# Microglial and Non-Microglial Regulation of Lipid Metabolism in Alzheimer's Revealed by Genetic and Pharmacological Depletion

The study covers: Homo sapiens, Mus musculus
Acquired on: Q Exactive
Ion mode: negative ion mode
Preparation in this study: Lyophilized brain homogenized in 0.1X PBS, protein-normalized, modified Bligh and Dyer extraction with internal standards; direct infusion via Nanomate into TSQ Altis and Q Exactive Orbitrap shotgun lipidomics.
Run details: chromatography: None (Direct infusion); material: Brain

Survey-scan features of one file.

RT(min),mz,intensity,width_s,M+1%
0.03,872.516,5.1e4,8,-
0.04,844.484,4.7e4,3,-
0.05,836.923,4.6e4,4,-
0.05,907.597,4.5e4,4,-
0.05,831.486,4.3e4,3,-
0.07,680.571,5.2e4,8,-
0.07,810.941,5.1e4,8,-
0.07,843.590,4.8e4,5,-
0.09,724.429,5.0e4,5,-
0.10,815.722,4.8e4,7,-
0.12,810.597,4.9e4,6,-
0.14,591.400,5.1e4,4,-
0.14,866.500,4.4e4,4,-
0.17,879.497,4.4e4,2,-
0.19,827.555,4.9e4,7,-
0.20,778.533,4.8e4,6,-
0.22,824.527,5.1e4,10,-
0.22,852.934,4.6e4,6,-
0.22,590.498,4.0e4,6,-
0.26,641.524,5.0e4,4,-
0.26,759.470,4.5e4,5,-
0.27,572.108,5.1e4,6,-
0.28,560.958,4.7e4,5,-
0.29,823.540,5.3e4,3,-
0.30,906.592,4.6e4,5,-
0.31,569.129,4.6e4,5,-
0.32,536.960,5.0e4,9,-
0.32,590.497,4.6e4,4,-
0.34,838.536,3.7e4,2,-
0.35,752.942,5.3e4,5,-
0.35,884.445,4.5e4,7,-
0.37,821.932,3.9e4,3,-
0.37,820.639,5.0e4,15,-
0.37,641.525,4.6e4,4,-
0.37,842.929,4.2e4,3,-
0.37,802.494,3.9e4,6,-
0.38,876.483,5.0e4,3,-
0.38,860.470,4.2e4,5,-
0.43,845.543,5.2e4,30,-
0.43,900.482,4.6e4,9,-
0.44,821.853,4.9e4,5,-
0.44,918.926,4.5e4,3,-
0.45,890.681,4.8e4,4,-
0.45,675.938,4.4e4,9,-
0.46,791.596,5.2e4,4,-
0.46,752.846,4.3e4,9,-
0.48,680.571,5.2e4,13,-
0.48,786.927,5.1e4,4,-
0.48,684.471,4.7e4,3,-
0.51,776.478,5.1e4,4,-
0.51,655.504,4.5e4,7,-
0.51,732.551,4.5e4,4,-
0.52,783.568,4.8e4,6,-
0.53,755.941,4.9e4,5,-
0.54,918.926,4.2e4,5,-
0.57,877.668,4.5e4,8,-
0.57,668.960,5.0e4,6,-
0.57,736.946,4.9e4,3,-
0.57,852.524,3.8e4,6,-
0.58,856.497,4.4e4,7,-
0.60,849.593,4.9e4,13,-
0.62,824.527,4.6e4,7,-
0.64,810.595,5.1e4,4,-
0.64,568.265,5.1e4,7,-
0.64,759.937,4.6e4,5,-
0.64,536.960,4.6e4,7,-
0.64,776.495,4.3e4,6,-
0.64,760.483,4.2e4,7,-
0.64,821.466,4.0e4,6,-
0.64,685.588,4.4e4,9,-
0.65,633.501,5.3e4,9,-
0.66,919.596,4.2e4,3,-
0.67,900.482,3.8e4,5,-
0.69,655.504,4.7e4,5,-
0.70,783.568,5.3e4,9,-
0.70,918.925,5.1e4,9,-
0.70,560.958,4.6e4,5,-
0.70,848.562,4.4e4,5,-
0.72,852.638,5.2e4,4,-
0.72,542.371,4.8e4,7,-
0.73,875.924,5.2e4,7,-
0.73,898.484,5.0e4,3,-
0.73,770.566,4.7e4,12,-
0.74,752.942,5.1e4,8,-
0.74,908.920,4.5e4,4,-
0.74,780.407,4.1e4,6,-
0.74,820.540,3.7e4,9,-
0.76,834.575,5.3e4,13,-
0.76,852.934,5.0e4,2,-
0.77,858.924,4.9e4,7,-
0.77,807.675,4.9e4,9,-
0.77,645.126,4.6e4,7,-
0.78,879.497,4.7e4,9,-
0.78,880.608,4.6e4,4,-
0.78,874.649,4.3e4,4,-
0.78,904.594,4.0e4,4,-
0.78,681.501,3.7e4,3,-
0.79,870.618,4.2e4,5,-
0.80,751.425,4.4e4,6,-
0.80,625.941,4.2e4,4,-
